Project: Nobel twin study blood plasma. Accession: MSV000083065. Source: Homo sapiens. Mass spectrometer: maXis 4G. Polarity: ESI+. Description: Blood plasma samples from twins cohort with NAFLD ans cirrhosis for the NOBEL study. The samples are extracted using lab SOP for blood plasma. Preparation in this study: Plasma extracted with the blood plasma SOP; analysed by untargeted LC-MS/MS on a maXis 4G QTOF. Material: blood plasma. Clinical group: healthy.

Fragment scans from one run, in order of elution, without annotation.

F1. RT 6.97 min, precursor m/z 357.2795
{"mz": [95.0832, 105.0691, 109.1036, 121.1029, 147.1197, 148.1161, 149.1334, 159.1188, 161.1328, 171.1147, 175.1479, 181.1262, 189.1621, 221.1517, 229.1709, 235.1694, 247.1719, 258.2311, 275.2025, 338.2176, 339.2631, 357.2816],
 "rel": [6, 10, 5, 6, 10, 7, 6, 9, 10, 12, 9, 9, 7, 5, 7, 8, 8, 6, 12, 9, 6, 100]}

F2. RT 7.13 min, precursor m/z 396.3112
{"mz": [85.0196, 86.0331, 97.0626, 99.9883, 125.0226, 145.0908, 157.9183, 174.0182, 181.0818, 186.9255, 193.1497, 197.1582, 221.1510, 225.0768, 239.9322, 247.0864, 253.1523, 313.0345, 318.1920, 331.2184, 369.1620, 396.3089],
 "rel": [10, 9, 6, 6, 8, 7, 7, 8, 6, 7, 8, 7, 7, 7, 6, 8, 7, 8, 6, 9, 7, 100]}

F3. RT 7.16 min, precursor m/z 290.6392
{"mz": [80.9455, 82.0378, 97.0652, 105.0682, 112.9900, 118.9192, 131.0185, 136.9295, 155.0235, 167.0437, 174.9694, 184.0741, 198.9647, 218.8797, 222.0159, 224.1255, 229.1127, 240.0979, 242.9171, 271.1184, 273.1865, 282.1366],
 "rel": [24, 36, 27, 29, 100, 43, 24, 64, 32, 31, 25, 66, 48, 22, 23, 40, 35, 64, 27, 27, 26, 27]}

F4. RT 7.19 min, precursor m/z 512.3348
{"mz": [81.0687, 86.0957, 104.1097, 123.1136, 146.9793, 168.0844, 184.0746, 250.8062, 278.1753, 300.9958, 305.2033, 329.2745, 379.8951, 427.0956, 427.1451, 455.4571, 458.2424, 494.2489, 509.3381, 510.3164, 510.3437, 512.3394],
 "rel": [7, 21, 9, 6, 11, 6, 100, 7, 7, 6, 9, 8, 7, 6, 9, 7, 6, 9, 8, 7, 10, 57]}

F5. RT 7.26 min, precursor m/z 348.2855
{"mz": [102.0899, 103.0941, 112.9888, 137.9623, 140.9973, 154.9367, 184.8348, 190.9541, 226.9046, 255.2336, 257.2366, 276.1473, 279.1303, 288.9743, 291.0168, 302.1974, 312.2902, 318.8849, 319.0507, 323.8381, 346.1891, 348.2836],
 "rel": [35, 14, 13, 11, 13, 11, 14, 16, 15, 38, 14, 12, 13, 15, 18, 11, 10, 13, 12, 16, 12, 100]}

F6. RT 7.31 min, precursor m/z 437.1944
{"mz": [184.0756, 215.1409, 223.9652, 230.8961, 249.0033, 251.0582, 268.2112, 269.0253, 288.0880, 306.8114, 312.1407, 339.2260, 342.2900, 350.6844, 353.1582, 355.1394, 375.2705, 381.2834, 398.4290, 417.3208, 435.1263, 437.1983],
 "rel": [24, 12, 20, 17, 12, 14, 12, 16, 16, 11, 14, 20, 21, 11, 12, 11, 12, 18, 13, 22, 21, 100]}

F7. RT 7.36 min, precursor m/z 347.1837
{"mz": [78.9997, 81.0701, 102.0955, 125.0936, 158.0770, 159.0328, 169.9450, 175.1467, 236.0772, 246.1400, 249.2688, 260.1299, 260.8281, 276.1156, 286.9516, 291.0323, 291.1224, 292.1193, 316.6556, 323.1874, 325.0253, 347.1863],
 "rel": [4, 4, 4, 3, 3, 5, 4, 3, 3, 3, 5, 3, 4, 5, 5, 3, 7, 3, 3, 4, 4, 100]}

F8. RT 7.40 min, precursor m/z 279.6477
{"mz": [86.0955, 104.1062, 112.9919, 118.9243, 121.1016, 123.1160, 124.9993, 131.0026, 135.9237, 136.9307, 162.9475, 166.0626, 167.0465, 172.9527, 180.9586, 181.0263, 184.0725, 222.1193, 240.1003, 241.0872, 241.1096, 252.1357],
 "rel": [31, 15, 15, 10, 4, 6, 34, 6, 4, 7, 12, 9, 6, 4, 17, 16, 81, 5, 100, 5, 8, 10]}

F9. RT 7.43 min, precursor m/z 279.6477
{"mz": [81.0714, 86.0968, 104.1085, 112.9905, 118.9236, 124.9989, 126.0034, 131.0002, 148.0397, 162.9464, 166.0607, 172.9531, 180.9587, 181.0219, 184.0727, 198.9673, 200.9686, 210.9744, 216.9791, 240.1010, 241.1039, 271.1396],
 "rel": [10, 23, 21, 7, 7, 30, 7, 4, 7, 6, 5, 5, 7, 10, 33, 7, 4, 5, 4, 100, 20, 14]}

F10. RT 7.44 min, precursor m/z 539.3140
{"mz": [86.0967, 124.9994, 146.9818, 184.0737, 337.2756, 483.2451, 539.3129],
 "rel": [5, 10, 9, 100, 6, 6, 8]}

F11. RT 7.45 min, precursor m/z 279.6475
{"mz": [104.1088, 112.0620, 123.0121, 124.9986, 131.0027, 139.0318, 149.0228, 154.9423, 165.0202, 175.0321, 180.9617, 181.0280, 184.0731, 195.8424, 198.9735, 210.9675, 236.9772, 240.1021, 259.7679, 261.1330, 261.2193, 268.0597],
 "rel": [18, 10, 10, 20, 12, 12, 10, 9, 10, 10, 14, 15, 80, 15, 15, 12, 9, 100, 9, 18, 10, 10]}

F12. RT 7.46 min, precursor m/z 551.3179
{"mz": [104.1053, 140.0733, 184.0672, 192.9905, 198.8814, 216.9729, 301.8452, 343.1723, 377.0124, 425.1689, 473.2069, 488.4457, 498.4868, 511.9871, 516.2390, 517.2346, 526.9868, 527.0228, 535.0009, 536.9729, 537.9941, 551.3141],
 "rel": [22, 24, 23, 12, 12, 12, 12, 13, 12, 16, 37, 15, 14, 13, 16, 18, 30, 12, 13, 16, 13, 100]}

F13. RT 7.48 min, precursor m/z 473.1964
{"mz": [107.0845, 118.9218, 119.0859, 136.9254, 141.0227, 147.1158, 149.1376, 164.0967, 175.0941, 195.0809, 216.0699, 219.2153, 245.2238, 246.9493, 263.2410, 306.2796, 319.1938, 320.1906, 337.2738, 338.2734, 417.2406, 473.1986],
 "rel": [9, 8, 5, 6, 5, 6, 5, 9, 5, 6, 11, 5, 7, 6, 13, 33, 7, 6, 100, 7, 7, 37]}

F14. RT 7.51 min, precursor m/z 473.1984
{"mz": [104.1115, 110.1073, 123.0767, 131.0508, 154.9397, 173.0204, 197.0856, 251.1298, 294.0682, 295.8420, 296.0937, 306.2419, 306.2750, 337.2079, 337.2723, 343.2621, 365.0210, 417.2354, 420.7005, 460.2678, 470.2808, 471.1895],
 "rel": [13, 12, 18, 18, 13, 17, 17, 15, 17, 17, 15, 12, 22, 14, 100, 12, 13, 11, 15, 14, 11, 11]}

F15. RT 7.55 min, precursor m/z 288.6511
{"mz": [81.0683, 86.0973, 95.0864, 104.1064, 105.1101, 107.0864, 124.9996, 138.9785, 140.9831, 163.0145, 181.0266, 184.0744, 185.0787, 193.9722, 196.9288, 213.9150, 239.0057, 240.1002, 252.9599, 256.0060, 259.9993, 272.9673],
 "rel": [21, 31, 19, 30, 8, 8, 20, 8, 16, 8, 9, 100, 10, 7, 13, 12, 9, 35, 8, 39, 8, 8]}

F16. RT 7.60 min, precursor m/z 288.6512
{"mz": [79.0547, 81.0666, 86.0992, 104.1067, 107.0852, 118.9176, 125.0023, 136.9333, 140.9854, 154.9961, 165.0315, 165.0593, 167.0107, 170.9195, 184.0746, 201.0367, 201.0563, 211.0776, 227.1485, 240.1041, 256.0893, 258.0167],
 "rel": [41, 39, 100, 97, 35, 60, 93, 100, 66, 51, 35, 40, 35, 43, 48, 48, 35, 42, 35, 67, 40, 72]}

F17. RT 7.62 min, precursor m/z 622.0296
{"mz": [104.1049, 109.0313, 226.9186, 228.9124, 229.9163, 233.7333, 243.9466, 246.9175, 269.9323, 289.9479, 291.9361, 309.6840, 331.9501, 351.9548, 361.2675, 393.9705, 477.9911, 483.7697, 488.7494, 540.0143, 576.2764, 622.0312],
 "rel": [6, 3, 5, 7, 4, 3, 4, 5, 4, 4, 4, 5, 8, 4, 5, 4, 5, 4, 3, 11, 3, 100]}

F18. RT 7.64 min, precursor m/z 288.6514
{"mz": [86.0959, 104.1071, 118.9205, 125.0022, 135.9220, 136.9315, 137.1288, 141.0933, 162.9465, 172.9444, 181.0337, 184.0733, 185.1345, 194.9144, 218.9772, 239.0670, 240.1034, 246.0807, 268.1559, 277.1557, 279.1234, 280.0943],
 "rel": [23, 16, 17, 16, 7, 9, 7, 8, 7, 12, 17, 100, 8, 7, 7, 10, 80, 7, 9, 10, 8, 9]}

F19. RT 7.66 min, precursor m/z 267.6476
{"mz": [86.0968, 95.0866, 104.1110, 112.9939, 118.9218, 125.0006, 135.9215, 136.9330, 154.9407, 162.9491, 166.0631, 172.9513, 180.9568, 181.0262, 184.0748, 184.9521, 185.0748, 210.0835, 216.9780, 240.0291, 240.0999, 241.1045],
 "rel": [63, 13, 22, 10, 23, 48, 9, 41, 13, 31, 22, 21, 21, 16, 85, 9, 12, 13, 13, 13, 100, 17]}

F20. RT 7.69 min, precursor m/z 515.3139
{"mz": [86.0974, 104.1071, 124.9988, 146.9809, 162.9504, 184.0735, 216.8957, 240.0704, 240.0996, 242.9115, 257.2519, 260.9273, 313.2739, 314.2766, 459.2473, 468.3653, 469.3726, 485.7668, 502.3361, 512.3575, 513.3467, 515.3168],
 "rel": [17, 37, 21, 36, 5, 100, 6, 5, 12, 4, 6, 4, 68, 9, 29, 9, 6, 4, 5, 9, 7, 39]}

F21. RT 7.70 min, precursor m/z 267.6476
{"mz": [86.0958, 112.9914, 118.9215, 124.9999, 135.9229, 136.9310, 153.0267, 158.9945, 162.9468, 166.0622, 167.0421, 180.9564, 181.0356, 184.0468, 184.0726, 185.0818, 211.1303, 216.9807, 221.1535, 240.0315, 240.1024, 250.2610],
 "rel": [17, 25, 16, 51, 20, 13, 13, 16, 30, 19, 17, 23, 14, 14, 100, 16, 16, 13, 14, 20, 61, 18]}

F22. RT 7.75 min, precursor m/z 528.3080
{"mz": [104.1090, 119.0863, 126.0215, 131.0847, 141.0218, 159.1167, 171.0396, 174.9426, 193.0877, 215.1743, 223.1743, 286.1100, 356.2989, 357.2975, 387.2934, 388.2890, 447.1835, 449.2033, 467.2121, 501.1859, 510.2930, 528.3058],
 "rel": [12, 11, 12, 11, 10, 17, 10, 21, 15, 13, 10, 10, 17, 11, 71, 12, 10, 13, 20, 11, 34, 100]}

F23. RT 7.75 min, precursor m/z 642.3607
{"mz": [122.0611, 134.0581, 153.0750, 188.0921, 268.0622, 294.0752, 299.1450, 320.2418, 339.2901, 498.2508, 508.2403, 540.3015, 558.3162, 559.3182, 586.2340, 588.3188, 589.3240, 599.2587, 606.3434, 607.3293, 624.3591, 642.3615],
 "rel": [69, 20, 19, 38, 26, 36, 26, 21, 43, 23, 19, 33, 61, 25, 23, 24, 22, 23, 69, 21, 38, 100]}

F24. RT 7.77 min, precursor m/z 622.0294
{"mz": [113.0597, 120.9961, 145.0160, 166.9579, 168.0043, 184.0734, 191.9584, 245.9380, 246.9152, 269.9389, 286.9371, 287.9445, 289.9449, 309.9501, 334.9380, 361.0310, 393.9687, 395.9592, 449.2099, 539.9904, 558.0117, 622.0286],
 "rel": [4, 3, 3, 4, 4, 5, 5, 7, 6, 6, 3, 8, 5, 5, 3, 4, 13, 4, 4, 9, 9, 100]}

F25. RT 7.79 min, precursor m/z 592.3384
{"mz": [93.0717, 101.0589, 104.1068, 105.1103, 146.9798, 184.0726, 283.9987, 314.0305, 327.1783, 337.2794, 371.2265, 387.2928, 448.8838, 488.7513, 496.3420, 526.2602, 533.2673, 534.2662, 535.0463, 550.2639, 558.2708, 592.3345],
 "rel": [5, 5, 88, 8, 13, 9, 8, 5, 5, 5, 7, 6, 7, 5, 6, 5, 18, 5, 5, 7, 5, 100]}

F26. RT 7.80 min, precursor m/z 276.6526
{"mz": [81.0701, 86.0957, 97.0605, 104.1059, 112.9916, 118.9204, 129.0905, 130.9995, 136.9327, 149.0091, 154.9423, 162.9447, 180.9592, 181.0260, 184.0729, 196.9302, 237.9915, 251.1281, 257.0109, 260.1412, 268.1493, 274.0337],
 "rel": [17, 22, 19, 35, 58, 30, 17, 34, 31, 32, 24, 21, 25, 15, 100, 18, 17, 16, 23, 20, 19, 20]}

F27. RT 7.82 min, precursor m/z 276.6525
{"mz": [85.0991, 86.0956, 104.1071, 112.9918, 125.0012, 131.0007, 145.9226, 158.0410, 162.9470, 167.0211, 167.0441, 180.9601, 181.0260, 184.0747, 210.9752, 221.1268, 228.9768, 236.9565, 240.0941, 254.9883, 264.1772, 268.1490],
 "rel": [17, 28, 63, 38, 46, 18, 13, 18, 12, 10, 15, 39, 26, 100, 12, 11, 40, 11, 35, 16, 11, 31]}

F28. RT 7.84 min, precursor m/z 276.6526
{"mz": [96.0880, 97.0995, 104.0374, 104.1050, 112.9899, 125.0014, 131.0032, 154.9445, 162.9481, 172.9531, 176.0408, 181.0258, 184.0728, 192.9213, 203.0414, 210.9689, 226.0175, 240.0975, 241.1030, 244.0230, 248.8619, 268.1160],
 "rel": [17, 23, 18, 53, 25, 38, 25, 17, 43, 21, 17, 17, 100, 23, 21, 30, 28, 18, 24, 17, 16, 21]}

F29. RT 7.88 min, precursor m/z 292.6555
{"mz": [79.0566, 104.1070, 112.9918, 124.9985, 130.9993, 135.9232, 139.0308, 158.0397, 162.9458, 166.0601, 180.9560, 181.0239, 184.0713, 185.0760, 192.9559, 198.9656, 201.0301, 212.1450, 240.1010, 241.1163, 265.1385, 281.0254],
 "rel": [18, 31, 27, 20, 13, 11, 10, 19, 19, 14, 12, 12, 100, 11, 17, 12, 13, 10, 46, 15, 17, 14]}

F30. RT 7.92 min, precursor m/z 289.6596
{"mz": [79.0542, 104.1083, 118.9248, 121.1000, 124.9969, 145.0530, 146.9763, 152.0446, 167.0366, 167.0574, 180.9558, 181.0518, 184.0744, 188.0587, 205.0131, 231.9296, 232.0911, 240.0992, 256.0007, 271.1677, 274.9764, 277.1551],
 "rel": [24, 45, 13, 21, 42, 16, 17, 13, 17, 16, 19, 12, 46, 13, 12, 18, 12, 100, 19, 12, 16, 66]}

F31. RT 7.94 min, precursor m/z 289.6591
{"mz": [86.0971, 97.0687, 107.0841, 118.9194, 136.9299, 170.9131, 180.9583, 181.0311, 184.0756, 191.0348, 201.0501, 214.9667, 218.9147, 231.9290, 240.1003, 248.1555, 254.9947, 260.8337, 272.9868, 277.1643, 278.1669, 281.2079],
 "rel": [26, 14, 13, 14, 21, 13, 13, 20, 19, 13, 14, 14, 13, 25, 100, 13, 16, 13, 16, 40, 12, 15]}

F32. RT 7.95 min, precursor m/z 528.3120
{"mz": [104.0982, 125.0030, 135.0883, 143.0076, 179.0663, 184.0713, 185.0842, 186.0741, 246.0969, 269.1351, 313.2529, 327.2867, 342.9723, 369.1481, 387.2888, 388.8705, 436.6848, 497.3550, 509.0340, 510.2925, 526.3582, 526.4050],
 "rel": [38, 30, 26, 28, 24, 100, 23, 30, 23, 30, 26, 23, 24, 22, 80, 22, 26, 23, 23, 43, 23, 22]}

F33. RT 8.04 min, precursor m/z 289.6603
{"mz": [79.0542, 86.0953, 104.1057, 112.9902, 125.0029, 135.1179, 174.0303, 184.0730, 199.9388, 210.9701, 214.9428, 214.9655, 240.1001, 241.1015, 254.9584, 256.0021, 256.0273, 258.0172, 265.2543, 272.9860, 274.0275, 274.9830],
 "rel": [9, 18, 30, 9, 16, 10, 10, 48, 10, 12, 14, 10, 100, 10, 18, 23, 14, 10, 13, 16, 12, 11]}

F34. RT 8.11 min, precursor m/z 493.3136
{"mz": [85.1007, 104.1066, 105.1109, 124.9998, 127.0388, 155.0667, 165.0547, 171.0651, 184.0733, 185.0747, 186.9833, 243.1199, 258.1101, 313.2820, 337.2715, 419.2419, 449.7630, 459.0592, 477.1909, 478.3282, 491.2719, 493.3131],
 "rel": [2, 13, 2, 3, 2, 3, 1, 2, 45, 3, 2, 2, 3, 4, 2, 1, 2, 1, 2, 4, 2, 100]}

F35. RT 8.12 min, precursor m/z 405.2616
{"mz": [86.0991, 127.0326, 155.0688, 184.0736, 185.0805, 189.0892, 214.8607, 215.1447, 221.0349, 224.0037, 245.1448, 259.2058, 262.2599, 265.8385, 283.2712, 306.1326, 326.1761, 357.2207, 370.0994, 380.1865, 403.3650, 405.2621],
 "rel": [2, 4, 2, 6, 2, 2, 2, 2, 2, 3, 3, 2, 3, 2, 2, 3, 2, 3, 3, 3, 2, 100]}

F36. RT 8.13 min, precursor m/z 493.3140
{"mz": [80.9729, 104.1083, 125.0008, 141.0516, 170.9140, 171.0666, 184.0021, 184.0744, 254.8656, 258.1053, 262.2714, 265.1280, 266.7892, 313.2746, 314.2745, 322.1862, 355.0041, 361.2169, 380.2303, 475.4291, 478.3304, 493.3138],
 "rel": [1, 9, 5, 3, 2, 2, 2, 43, 1, 3, 2, 2, 1, 4, 2, 1, 2, 1, 2, 2, 5, 100]}

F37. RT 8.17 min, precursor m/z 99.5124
{"mz": [79.0008, 82.9967, 83.0861, 83.9991, 84.9925, 87.0029, 88.0041, 96.0054, 97.0104, 98.0086],
 "rel": [46, 18, 20, 26, 21, 24, 50, 39, 100, 44]}

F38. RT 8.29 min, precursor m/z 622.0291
{"mz": [181.0558, 182.0788, 184.0789, 186.9659, 227.9249, 245.9343, 249.9351, 269.9374, 274.9312, 289.9494, 311.9518, 331.9488, 351.9642, 371.9616, 412.8462, 416.9880, 476.0088, 477.9910, 539.9330, 540.0001, 601.5927, 622.0298],
 "rel": [3, 3, 3, 4, 4, 5, 4, 3, 6, 3, 4, 4, 4, 3, 3, 5, 4, 6, 3, 10, 3, 100]}

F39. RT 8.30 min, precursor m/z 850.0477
{"mz": [104.1079, 146.1314, 155.9820, 183.9601, 184.0726, 252.9028, 254.1090, 260.8024, 288.9482, 299.9229, 301.9392, 319.9343, 325.9596, 675.9769, 695.9882, 765.9792, 773.4191, 802.1640, 808.0030, 808.9923, 817.2379, 850.0498],
 "rel": [8, 5, 5, 6, 8, 5, 5, 5, 5, 11, 6, 5, 5, 6, 5, 6, 8, 5, 100, 13, 5, 26]}

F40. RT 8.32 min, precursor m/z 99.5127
{"mz": [78.0024, 78.9970, 85.0248, 86.9940, 88.0038, 96.0132, 97.0099],
 "rel": [16, 27, 16, 13, 73, 12, 100]}

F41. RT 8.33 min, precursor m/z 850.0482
{"mz": [103.0558, 172.9856, 175.9829, 184.0725, 227.9276, 245.2252, 247.9360, 257.9362, 261.9559, 438.0099, 467.2610, 487.1648, 543.9449, 570.3593, 591.7024, 675.9710, 778.1342, 808.0031, 809.0056, 823.0447, 832.6194, 850.0501],
 "rel": [7, 7, 6, 7, 25, 7, 7, 8, 7, 9, 7, 7, 9, 7, 9, 14, 6, 100, 37, 11, 15, 14]}

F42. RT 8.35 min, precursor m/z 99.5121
{"mz": [78.9987, 79.9979, 83.0851, 87.0094, 88.0065, 88.9995, 90.0036, 94.0283, 96.0101, 97.0090, 98.0056],
 "rel": [34, 19, 14, 24, 29, 12, 29, 22, 21, 100, 17]}

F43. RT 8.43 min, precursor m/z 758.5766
{"mz": [99.0376, 112.0875, 139.0989, 184.0760, 185.0782, 228.1014, 244.1125, 248.9134, 306.1823, 319.2326, 320.1546, 372.9062, 501.1481, 507.5880, 525.6203, 557.2029, 565.2220, 629.6077, 649.9089, 659.9052, 714.0203, 758.5795],
 "rel": [13, 14, 12, 100, 27, 14, 11, 10, 19, 10, 11, 10, 12, 17, 14, 10, 11, 13, 14, 11, 11, 50]}

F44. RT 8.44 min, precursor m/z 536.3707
{"mz": [104.1087, 112.1189, 121.1001, 122.1002, 125.0012, 148.0421, 156.9449, 180.9228, 184.0732, 201.0028, 205.0628, 214.8363, 217.1168, 273.9092, 319.2231, 319.3310, 326.9381, 339.2933, 371.1249, 375.2499, 534.3518, 536.3672],
 "rel": [20, 9, 7, 10, 14, 8, 8, 9, 100, 9, 8, 7, 7, 8, 8, 7, 9, 8, 9, 7, 7, 74]}

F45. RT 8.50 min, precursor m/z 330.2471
{"mz": [76.0216, 85.1049, 95.0884, 109.0645, 114.9612, 131.0892, 149.9428, 162.9450, 199.0656, 210.0986, 214.9622, 220.8869, 226.2532, 230.9465, 240.0960, 258.8726, 267.9103, 271.9350, 299.1525, 309.1835, 328.2413, 330.2446],
 "rel": [8, 10, 10, 7, 10, 7, 8, 7, 7, 8, 11, 8, 26, 8, 18, 9, 8, 7, 13, 10, 14, 100]}

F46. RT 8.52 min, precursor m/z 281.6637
{"mz": [86.0979, 102.9116, 104.1093, 109.1034, 112.0131, 118.9339, 124.9945, 125.0975, 129.0936, 130.9997, 149.0343, 149.1369, 154.9412, 163.1459, 167.0440, 180.9567, 184.0733, 184.9936, 198.9708, 240.1000, 241.1028, 259.8973],
 "rel": [25, 8, 18, 9, 10, 10, 9, 9, 9, 13, 9, 9, 15, 10, 20, 14, 78, 9, 12, 100, 14, 12]}

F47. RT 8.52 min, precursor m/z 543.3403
{"mz": [86.0972, 88.8958, 97.0995, 104.1070, 146.9807, 162.9472, 203.0084, 206.8948, 212.0497, 240.0974, 249.8518, 285.2827, 341.3048, 342.3103, 346.0193, 465.2260, 487.2838, 498.4877, 507.4966, 516.5119, 525.3895, 543.3422],
 "rel": [11, 6, 12, 12, 100, 6, 6, 6, 11, 16, 8, 9, 58, 6, 6, 7, 43, 6, 19, 8, 6, 71]}

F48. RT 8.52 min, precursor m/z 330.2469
{"mz": [77.0063, 104.1120, 126.0039, 153.0060, 181.0239, 184.0714, 184.9915, 217.0779, 238.9829, 240.1003, 240.2856, 240.9938, 246.8256, 256.0230, 258.0023, 267.2687, 271.0543, 291.1692, 295.1760, 299.8311, 314.0284, 330.2505],
 "rel": [20, 11, 13, 11, 38, 39, 10, 10, 17, 100, 12, 16, 11, 10, 14, 14, 14, 19, 14, 13, 14, 48]}

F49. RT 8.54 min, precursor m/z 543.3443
{"mz": [85.0997, 86.0956, 89.0559, 104.1039, 125.0000, 146.9815, 184.0725, 233.0851, 240.1016, 241.1025, 260.9260, 285.2849, 286.9421, 340.3127, 341.3061, 342.3100, 487.2821, 488.2826, 498.4927, 498.8171, 523.3622, 543.3486],
 "rel": [6, 22, 5, 9, 6, 100, 12, 5, 15, 6, 5, 7, 5, 6, 65, 5, 44, 15, 18, 9, 6, 64]}

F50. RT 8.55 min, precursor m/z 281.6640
{"mz": [83.0517, 86.0911, 112.9906, 118.9213, 124.9999, 136.9372, 145.1103, 151.0109, 153.1644, 162.9463, 166.0554, 181.0285, 184.0710, 240.0279, 240.1022, 241.1033, 241.1967, 242.8567, 249.9106, 255.0079, 262.1748, 265.2193],
 "rel": [15, 19, 34, 19, 24, 14, 16, 24, 19, 28, 16, 31, 16, 14, 100, 21, 13, 20, 29, 24, 15, 16]}

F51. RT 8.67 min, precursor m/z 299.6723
{"mz": [85.1021, 104.1055, 112.9925, 115.0778, 121.0204, 139.0335, 163.0154, 167.0383, 180.9585, 184.0742, 191.9916, 192.9555, 210.9679, 212.2391, 224.1032, 240.0998, 244.0257, 251.9045, 281.7838, 291.1688, 295.2706, 299.6714],
 "rel": [20, 38, 47, 31, 14, 15, 23, 15, 22, 71, 18, 26, 33, 14, 16, 36, 17, 19, 15, 64, 19, 100]}

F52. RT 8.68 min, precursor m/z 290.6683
{"mz": [83.0846, 85.0968, 86.0940, 118.9215, 151.1518, 162.9455, 169.1588, 184.0721, 192.9606, 193.1959, 198.9751, 211.9795, 216.9751, 228.9765, 231.9260, 250.0218, 253.9681, 258.0379, 272.9904, 274.0323, 282.0042, 282.2741],
 "rel": [40, 30, 73, 65, 39, 72, 29, 100, 29, 34, 43, 34, 27, 28, 65, 31, 33, 42, 29, 47, 29, 30]}

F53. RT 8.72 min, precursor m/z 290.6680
{"mz": [83.0487, 85.1028, 104.1077, 117.9594, 134.0343, 141.1599, 153.1673, 162.9478, 184.0742, 184.9291, 185.0812, 196.9575, 198.0920, 210.9659, 214.9428, 225.1560, 228.2354, 233.1340, 240.1056, 272.9789, 286.0185, 289.1182],
 "rel": [27, 28, 20, 21, 25, 21, 22, 24, 100, 22, 18, 26, 27, 25, 24, 25, 25, 22, 39, 24, 27, 22]}

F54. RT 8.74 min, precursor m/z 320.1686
{"mz": [85.0988, 101.0864, 104.1095, 113.0115, 132.9628, 135.0834, 165.9928, 184.0749, 203.0179, 208.8795, 258.8613, 273.1230, 281.8353, 292.6783, 299.6738, 299.8328, 300.1757, 307.1653, 308.6727, 309.1644, 309.6613, 310.9083],
 "rel": [100, 73, 47, 66, 56, 43, 44, 87, 51, 46, 69, 50, 54, 47, 99, 49, 80, 64, 56, 69, 59, 47]}

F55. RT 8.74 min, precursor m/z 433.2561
{"mz": [95.0865, 169.0315, 173.1284, 184.0751, 187.1136, 205.0571, 207.8371, 212.9934, 229.0667, 239.1253, 260.0668, 260.9452, 278.1173, 289.1760, 291.1634, 360.2775, 362.2401, 408.0983, 415.2423, 417.3862, 431.2248, 433.2575],
 "rel": [12, 6, 6, 22, 6, 7, 7, 6, 7, 6, 6, 7, 9, 7, 15, 6, 7, 6, 6, 7, 10, 100]}

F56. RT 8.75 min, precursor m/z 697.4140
{"mz": [159.9049, 183.0629, 195.0947, 206.9096, 249.1275, 251.7198, 255.2191, 335.2205, 339.0781, 358.0377, 374.2483, 392.9600, 447.2205, 534.7189, 543.3408, 546.3592, 582.7877, 585.3028, 637.3964, 688.1887, 694.4749, 697.4138],
 "rel": [3, 3, 4, 3, 2, 2, 3, 2, 3, 2, 3, 2, 2, 3, 3, 4, 2, 2, 3, 3, 8, 100]}

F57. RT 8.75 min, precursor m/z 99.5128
{"mz": [77.9987, 78.9997, 82.9943, 83.9955, 87.0057, 88.0052, 92.9501, 96.0112, 97.0107, 97.0868, 98.0067],
 "rel": [11, 22, 6, 4, 19, 67, 10, 21, 100, 10, 22]}

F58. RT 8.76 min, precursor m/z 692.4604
{"mz": [123.0415, 133.0873, 161.0824, 175.0924, 177.1254, 184.0730, 185.0760, 230.8554, 233.1871, 301.1634, 359.1673, 448.0824, 450.7443, 468.2139, 509.6938, 532.9095, 543.3412, 546.3546, 581.0645, 597.3703, 623.2944, 692.4622],
 "rel": [7, 14, 7, 6, 6, 40, 10, 7, 18, 6, 13, 10, 6, 6, 6, 7, 13, 6, 7, 6, 7, 100]}

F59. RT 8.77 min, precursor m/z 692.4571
{"mz": [164.1167, 184.0712, 205.1062, 233.1952, 239.1512, 254.1449, 271.1516, 277.2170, 280.0798, 282.1171, 283.1843, 287.1373, 345.2204, 372.8524, 402.2007, 419.1970, 420.1722, 526.3190, 641.0791, 651.4065, 669.4316, 692.4573],
 "rel": [8, 26, 8, 13, 9, 9, 14, 18, 8, 8, 9, 9, 8, 9, 11, 11, 8, 10, 8, 12, 8, 100]}

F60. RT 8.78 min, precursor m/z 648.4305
{"mz": [89.0619, 104.1057, 155.0674, 184.0747, 202.8830, 205.1103, 210.1279, 211.1037, 217.1677, 233.1946, 234.1899, 277.2165, 299.1458, 383.6967, 447.7484, 491.2856, 521.1945, 530.1711, 534.6450, 605.1755, 646.2879, 648.4260],
 "rel": [10, 10, 13, 18, 12, 9, 10, 9, 11, 10, 14, 17, 10, 9, 11, 13, 9, 12, 11, 10, 32, 100]}

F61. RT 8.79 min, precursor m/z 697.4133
{"mz": [104.1090, 110.0731, 184.0743, 227.1230, 233.1917, 271.1153, 301.1654, 325.0415, 374.1963, 383.2067, 479.9800, 548.3928, 552.2079, 556.7121, 558.6664, 584.7856, 590.4599, 625.3203, 635.8296, 659.2328, 694.4533, 697.4116],
 "rel": [5, 3, 26, 3, 3, 4, 3, 4, 3, 4, 3, 3, 3, 3, 3, 3, 3, 3, 4, 3, 3, 100]}

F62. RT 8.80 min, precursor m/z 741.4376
{"mz": [177.1354, 181.0980, 183.1195, 184.0725, 228.8396, 264.7765, 279.2088, 285.1542, 331.1376, 346.7476, 383.0018, 433.0950, 435.7004, 463.2367, 475.4732, 580.3396, 639.9162, 671.7043, 687.2720, 695.4349, 721.7767, 741.4405],
 "rel": [9, 9, 6, 40, 8, 7, 6, 8, 6, 8, 6, 7, 7, 6, 10, 7, 6, 10, 6, 8, 6, 100]}

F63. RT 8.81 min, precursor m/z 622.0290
{"mz": [125.9894, 184.0766, 184.9713, 185.9506, 221.9415, 228.9151, 245.9366, 248.9126, 261.0161, 267.9392, 269.9383, 274.9345, 289.9450, 329.9323, 331.9475, 373.9629, 393.9754, 413.9754, 477.9871, 540.0040, 615.1321, 622.0300],
 "rel": [6, 5, 4, 6, 5, 6, 4, 7, 4, 5, 5, 7, 7, 4, 5, 4, 4, 6, 10, 17, 4, 100]}
